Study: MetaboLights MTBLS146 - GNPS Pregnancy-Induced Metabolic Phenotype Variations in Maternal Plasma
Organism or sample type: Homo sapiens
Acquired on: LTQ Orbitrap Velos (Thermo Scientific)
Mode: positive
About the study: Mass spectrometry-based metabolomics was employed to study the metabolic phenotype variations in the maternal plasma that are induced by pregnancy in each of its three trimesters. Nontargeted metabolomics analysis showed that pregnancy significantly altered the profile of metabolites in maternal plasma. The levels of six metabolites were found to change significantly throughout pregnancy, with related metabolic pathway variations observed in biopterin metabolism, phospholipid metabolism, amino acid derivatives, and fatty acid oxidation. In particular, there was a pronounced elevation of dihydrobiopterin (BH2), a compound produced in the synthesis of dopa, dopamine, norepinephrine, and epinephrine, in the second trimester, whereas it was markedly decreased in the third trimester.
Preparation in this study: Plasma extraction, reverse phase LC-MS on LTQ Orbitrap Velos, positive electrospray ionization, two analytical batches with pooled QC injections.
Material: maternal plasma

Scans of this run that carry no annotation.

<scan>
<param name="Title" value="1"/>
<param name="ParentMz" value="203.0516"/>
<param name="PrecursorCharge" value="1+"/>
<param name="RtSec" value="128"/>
<moz>72.098 100.130 102.109 113.059 115.126 131.102 133.119 139.101 143.074 145.958 150.109 158.090 159.107 160.188 172.213 185.099 186.101</moz>
<abundance>4.3 18.5 2.9 4.0 22.3 2.3 8.4 6.7 100.0 5.8 10.1 85.5 5.9 2.5 64.2 58.8 4.0</abundance>
</scan>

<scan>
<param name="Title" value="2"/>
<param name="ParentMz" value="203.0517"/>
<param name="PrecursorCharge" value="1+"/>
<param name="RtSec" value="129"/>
<moz>70.027 71.054 72.079 77.024 80.959 82.975 107.136 116.155 126.090 143.165 158.095 159.124 164.937 172.056 175.138 185.054 186.109</moz>
<abundance>2.5 6.7 3.2 3.4 2.2 4.1 5.7 35.4 19.0 100.0 18.5 7.4 2.0 74.3 3.6 64.6 8.4</abundance>
</scan>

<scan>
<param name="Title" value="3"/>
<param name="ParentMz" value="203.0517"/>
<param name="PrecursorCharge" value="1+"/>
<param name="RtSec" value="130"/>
<moz>107.092 128.103 129.089 130.998 141.049 143.189 144.183 159.203 167.146 172.162 175.187 185.191 186.219</moz>
<abundance>3.0 2.4 9.5 4.2 5.0 48.6 4.6 10.7 2.7 100.0 10.9 79.1 9.2</abundance>
</scan>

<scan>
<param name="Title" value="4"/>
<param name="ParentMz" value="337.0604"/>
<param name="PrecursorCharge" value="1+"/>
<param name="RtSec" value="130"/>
<moz>132.014 138.089 146.049 160.079 175.045 178.076 203.056 204.016 205.043 217.062 221.077 233.078 235.127 247.101 261.124 275.126 277.080 278.112 279.112 291.122 293.133 319.226</moz>
<abundance>7.9 6.7 4.8 3.6 23.7 3.8 100.0 75.8 2.0 64.9 14.2 20.3 3.4 93.9 2.1 7.5 3.0 2.2 64.3 12.3 10.1 3.1</abundance>
</scan>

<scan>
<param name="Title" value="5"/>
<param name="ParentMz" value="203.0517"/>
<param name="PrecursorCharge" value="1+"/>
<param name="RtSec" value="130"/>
<moz>91.042 116.134 143.122 147.067 156.992 158.197 159.129 161.130 172.108 185.152 186.097 187.999</moz>
<abundance>3.3 24.4 100.0 2.2 4.1 19.7 7.8 3.5 75.5 46.5 6.7 2.2</abundance>
</scan>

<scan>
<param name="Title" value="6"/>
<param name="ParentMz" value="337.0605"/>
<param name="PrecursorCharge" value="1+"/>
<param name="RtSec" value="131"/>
<moz>132.042 138.114 146.045 160.074 175.085 178.038 203.107 204.019 213.103 217.085 221.098 233.109 235.120 247.133 275.151 277.101 278.238 279.130 279.776 291.116 293.108 319.127</moz>
<abundance>6.9 7.5 4.3 3.2 22.4 3.9 100.0 68.2 2.7 58.7 10.9 19.0 3.2 86.0 5.9 2.2 2.3 60.4 2.9 10.6 10.6 2.5</abundance>
</scan>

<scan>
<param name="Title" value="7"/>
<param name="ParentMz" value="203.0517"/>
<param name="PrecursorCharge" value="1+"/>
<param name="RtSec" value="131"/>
<moz>83.028 113.040 116.107 125.096 129.021 143.103 150.124 158.058 159.208 160.049 172.134 175.093 185.104 186.158</moz>
<abundance>3.0 11.7 61.1 8.6 9.7 89.4 8.0 81.4 7.1 10.6 100.0 40.0 78.2 6.9</abundance>
</scan>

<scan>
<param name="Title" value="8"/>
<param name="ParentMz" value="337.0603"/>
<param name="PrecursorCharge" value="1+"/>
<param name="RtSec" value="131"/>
<moz>132.047 138.096 146.046 160.075 175.109 178.027 203.113 204.038 213.064 217.080 221.116 233.113 235.123 247.125 261.176 275.219 277.149 278.092 279.135 291.151 293.166 319.121</moz>
<abundance>7.5 6.1 4.5 3.6 23.7 4.6 100.0 76.8 2.8 65.5 11.7 20.0 3.0 89.0 2.6 5.4 2.2 2.0 66.4 10.8 12.7 2.5</abundance>
</scan>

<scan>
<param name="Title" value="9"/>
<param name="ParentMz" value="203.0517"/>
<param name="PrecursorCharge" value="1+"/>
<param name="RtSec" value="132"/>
<moz>99.072 100.134 121.154 126.085 127.141 133.009 142.108 143.109 150.152 171.099 172.174 175.099 185.144 186.231 188.222</moz>
<abundance>2.9 30.0 5.7 20.8 2.4 9.0 2.2 82.4 3.1 4.8 46.7 3.9 100.0 6.3 8.6</abundance>
</scan>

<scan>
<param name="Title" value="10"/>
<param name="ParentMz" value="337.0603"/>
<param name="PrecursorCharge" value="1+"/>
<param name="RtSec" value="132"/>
<moz>132.073 138.078 146.054 160.108 175.071 178.032 203.070 204.007 213.069 217.091 221.079 233.085 235.112 247.114 261.080 275.123 277.170 278.340 279.105 291.113 293.166 319.188</moz>
<abundance>7.3 6.5 3.9 3.7 22.8 4.5 100.0 73.1 2.6 63.6 11.8 19.6 3.6 90.2 2.1 7.1 2.4 2.5 61.4 10.1 11.6 2.1</abundance>
</scan>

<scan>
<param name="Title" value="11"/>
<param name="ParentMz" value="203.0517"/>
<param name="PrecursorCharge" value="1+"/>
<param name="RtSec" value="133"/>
<moz>90.085 112.979 115.128 117.033 131.057 132.013 133.135 143.074 150.154 158.162 160.106 172.137 173.090 175.180 185.153 186.170 188.218</moz>
<abundance>2.3 10.9 19.2 2.4 8.3 2.7 42.7 75.3 5.1 74.9 8.5 100.0 4.8 18.1 85.9 2.5 12.9</abundance>
</scan>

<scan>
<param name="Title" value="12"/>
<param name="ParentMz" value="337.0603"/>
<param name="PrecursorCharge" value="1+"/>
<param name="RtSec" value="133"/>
<moz>132.070 138.106 146.034 160.098 175.085 178.056 203.110 204.048 205.132 213.173 217.073 221.113 233.102 235.121 247.126 275.135 279.155 291.128 293.145 319.224</moz>
<abundance>7.3 7.4 4.0 3.2 23.8 3.6 100.0 69.8 2.1 2.3 56.0 12.3 20.0 2.5 83.1 5.4 61.4 10.4 12.2 2.5</abundance>
</scan>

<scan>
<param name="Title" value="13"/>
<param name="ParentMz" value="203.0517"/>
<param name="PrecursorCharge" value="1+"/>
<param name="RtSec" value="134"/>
<moz>83.073 88.103 100.079 113.096 116.097 129.126 131.088 133.100 143.131 144.067 145.988 149.972 158.178 159.053 160.090 161.168 172.220 173.059 185.145 186.081</moz>
<abundance>4.3 36.3 41.5 15.9 30.3 7.1 10.4 49.7 100.0 5.8 3.9 6.4 61.3 18.8 6.0 13.6 87.9 3.9 94.9 22.0</abundance>
</scan>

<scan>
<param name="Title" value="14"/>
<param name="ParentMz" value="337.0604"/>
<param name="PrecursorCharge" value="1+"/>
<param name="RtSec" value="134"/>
<moz>132.053 138.116 146.071 160.144 175.097 178.051 203.121 204.052 205.070 217.121 221.131 233.140 235.144 247.137 261.166 275.140 277.122 278.264 279.144 291.178 293.182</moz>
<abundance>7.2 7.1 5.6 2.9 22.0 4.1 100.0 74.8 2.2 62.6 11.9 18.6 3.5 88.5 2.0 6.0 2.2 2.4 60.9 9.5 11.1</abundance>
</scan>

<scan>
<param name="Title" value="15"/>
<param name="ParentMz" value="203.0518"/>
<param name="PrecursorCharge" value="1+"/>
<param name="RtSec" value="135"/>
<moz>70.084 88.034 100.127 101.043 103.100 115.031 125.084 126.057 133.147 143.128 146.137 150.179 158.136 159.082 160.100 167.150 172.118 175.109 185.142 186.129 187.046 188.141</moz>
<abundance>3.5 31.2 28.5 6.6 5.3 13.6 22.3 20.3 30.9 88.1 15.8 6.5 81.2 12.4 19.1 5.6 71.6 13.2 100.0 24.5 7.7 14.4</abundance>
</scan>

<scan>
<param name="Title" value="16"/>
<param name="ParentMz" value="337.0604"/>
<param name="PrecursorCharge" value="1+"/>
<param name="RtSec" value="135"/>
<moz>132.055 138.103 146.058 160.096 175.106 178.056 189.150 190.050 203.113 204.041 213.097 217.102 221.103 233.129 235.103 247.121 275.168 278.152 279.143 291.091 293.167 319.240</moz>
<abundance>7.7 7.5 4.3 3.7 22.5 4.3 2.2 2.4 100.0 69.5 2.9 64.0 11.0 20.0 2.7 87.4 6.7 2.2 61.8 11.4 11.8 2.4</abundance>
</scan>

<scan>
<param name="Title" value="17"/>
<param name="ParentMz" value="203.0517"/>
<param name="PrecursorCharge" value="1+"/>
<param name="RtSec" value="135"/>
<moz>100.051 116.153 120.117 126.148 127.088 129.085 130.127 134.138 143.092 147.077 150.090 154.020 157.182 158.158 159.081 160.127 171.130 172.101 175.123 185.116 186.234 188.000</moz>
<abundance>38.5 53.9 2.7 27.1 7.7 7.2 5.7 3.5 66.4 5.3 29.7 5.1 7.4 48.4 18.8 25.8 4.8 100.0 23.0 98.0 6.8 4.0</abundance>
</scan>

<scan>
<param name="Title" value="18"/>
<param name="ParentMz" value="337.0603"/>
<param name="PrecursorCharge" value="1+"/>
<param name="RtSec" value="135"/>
<moz>132.026 138.105 146.094 160.095 175.091 177.977 203.092 204.039 213.090 217.103 221.098 233.077 235.077 247.128 261.119 275.125 277.156 278.156 279.137 291.112 293.162 319.236</moz>
<abundance>7.3 7.3 4.6 3.3 22.7 3.5 100.0 73.4 2.5 62.2 13.2 21.6 2.8 89.7 2.4 6.3 2.5 2.1 62.3 9.1 12.1 2.2</abundance>
</scan>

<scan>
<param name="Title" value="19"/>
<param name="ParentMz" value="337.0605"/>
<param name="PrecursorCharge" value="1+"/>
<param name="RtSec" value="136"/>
<moz>132.000 138.177 146.037 160.112 175.099 178.032 203.099 204.017 213.071 217.079 221.075 233.087 235.117 247.094 261.094 275.108 278.161 279.124 291.109 293.102</moz>
<abundance>7.2 7.0 4.5 3.8 22.1 3.6 100.0 66.0 2.6 65.5 11.3 19.2 2.4 87.1 2.8 6.0 2.0 60.2 10.5 11.5</abundance>
</scan>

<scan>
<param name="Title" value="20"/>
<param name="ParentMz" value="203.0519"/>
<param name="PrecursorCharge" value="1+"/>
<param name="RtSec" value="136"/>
<moz>70.084 84.088 100.105 125.166 128.025 131.152 133.157 143.174 144.169 146.138 150.086 157.179 158.147 159.104 160.195 161.102 171.177 172.109 175.133 185.141 186.115</moz>
<abundance>8.9 2.5 41.3 7.6 4.3 4.6 20.0 50.2 3.6 14.0 5.8 2.7 73.2 21.1 16.3 2.6 10.5 87.7 19.4 100.0 25.9</abundance>
</scan>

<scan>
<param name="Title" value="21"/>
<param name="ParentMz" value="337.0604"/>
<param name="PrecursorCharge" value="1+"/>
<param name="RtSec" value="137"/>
<moz>132.042 138.082 146.028 160.067 175.054 178.006 203.074 204.017 217.078 221.082 233.091 235.104 247.094 261.100 275.107 277.122 279.161 291.103 293.119 319.198</moz>
<abundance>7.3 8.4 3.6 3.2 24.1 3.7 100.0 75.7 66.3 11.1 20.4 3.7 91.2 2.0 6.5 2.4 67.2 9.6 12.4 3.1</abundance>
</scan>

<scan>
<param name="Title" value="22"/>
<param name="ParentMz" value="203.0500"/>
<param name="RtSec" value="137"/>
<moz>87.041 91.111 100.117 116.077 125.074 130.139 130.926 133.130 143.066 146.044 147.174 157.102 158.122 160.096 161.074 167.202 171.058 172.088 174.212 175.146 185.120 185.968</moz>
<abundance>3.4 2.6 47.2 29.4 20.9 10.7 6.5 36.9 46.7 4.1 4.8 3.1 75.1 18.8 19.0 11.1 3.5 72.7 2.1 14.8 100.0 5.9</abundance>
</scan>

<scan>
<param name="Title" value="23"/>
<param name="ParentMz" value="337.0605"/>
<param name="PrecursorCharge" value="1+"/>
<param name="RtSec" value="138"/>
<moz>132.042 138.040 146.042 160.040 175.046 178.028 190.029 203.074 203.993 213.035 217.054 221.064 233.078 235.051 247.077 275.087 277.077 278.116 279.097 291.065 293.130 319.119</moz>
<abundance>7.4 7.4 3.7 3.4 23.5 3.5 2.3 100.0 71.7 2.1 65.4 11.6 20.8 3.1 87.0 7.5 2.6 2.1 62.5 10.2 11.1 2.6</abundance>
</scan>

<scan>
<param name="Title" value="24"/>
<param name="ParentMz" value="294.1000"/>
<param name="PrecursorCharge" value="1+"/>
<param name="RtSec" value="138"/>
<moz>132.118 133.133 160.104 161.081 247.125 248.138</moz>
<abundance>17.3 8.9 100.0 66.3 7.0 9.5</abundance>
</scan>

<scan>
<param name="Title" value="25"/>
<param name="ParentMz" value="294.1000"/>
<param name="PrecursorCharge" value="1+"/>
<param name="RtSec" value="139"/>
<moz>132.098 133.118 160.066 161.053 247.194 248.114</moz>
<abundance>19.6 10.9 100.0 77.4 5.8 10.8</abundance>
</scan>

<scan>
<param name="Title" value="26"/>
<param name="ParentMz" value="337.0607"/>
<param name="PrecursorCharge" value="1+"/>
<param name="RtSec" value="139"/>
<moz>132.019 138.049 146.037 160.049 175.049 178.007 189.108 203.063 203.992 213.171 217.073 221.148 233.055 235.072 247.079 261.122 275.132 277.117 279.114 291.072 293.115</moz>
<abundance>8.5 8.3 4.5 3.2 25.1 4.6 2.0 100.0 72.9 2.4 66.1 12.7 23.1 3.4 93.6 2.3 6.6 2.2 64.3 11.1 11.7</abundance>
</scan>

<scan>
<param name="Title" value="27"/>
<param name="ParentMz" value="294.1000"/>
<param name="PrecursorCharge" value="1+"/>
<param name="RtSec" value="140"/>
<moz>132.071 133.069 160.037 161.048 247.090 248.134</moz>
<abundance>19.0 10.1 100.0 69.2 6.7 10.6</abundance>
</scan>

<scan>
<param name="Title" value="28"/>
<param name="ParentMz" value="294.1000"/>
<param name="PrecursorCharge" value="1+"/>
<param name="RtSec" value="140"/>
<moz>132.109 133.108 160.108 161.051 247.163 248.173</moz>
<abundance>18.6 10.2 100.0 66.3 6.9 11.5</abundance>
</scan>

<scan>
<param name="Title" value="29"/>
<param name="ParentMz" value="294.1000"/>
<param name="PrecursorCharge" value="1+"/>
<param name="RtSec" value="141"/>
<moz>132.087 133.075 160.047 161.046 247.111 248.118</moz>
<abundance>19.1 9.5 100.0 73.8 6.2 10.7</abundance>
</scan>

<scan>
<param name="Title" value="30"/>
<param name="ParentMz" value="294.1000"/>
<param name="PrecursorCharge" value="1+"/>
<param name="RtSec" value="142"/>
<moz>132.083 133.080 160.059 161.058 247.113 248.150</moz>
<abundance>18.3 9.0 100.0 71.1 7.0 9.8</abundance>
</scan>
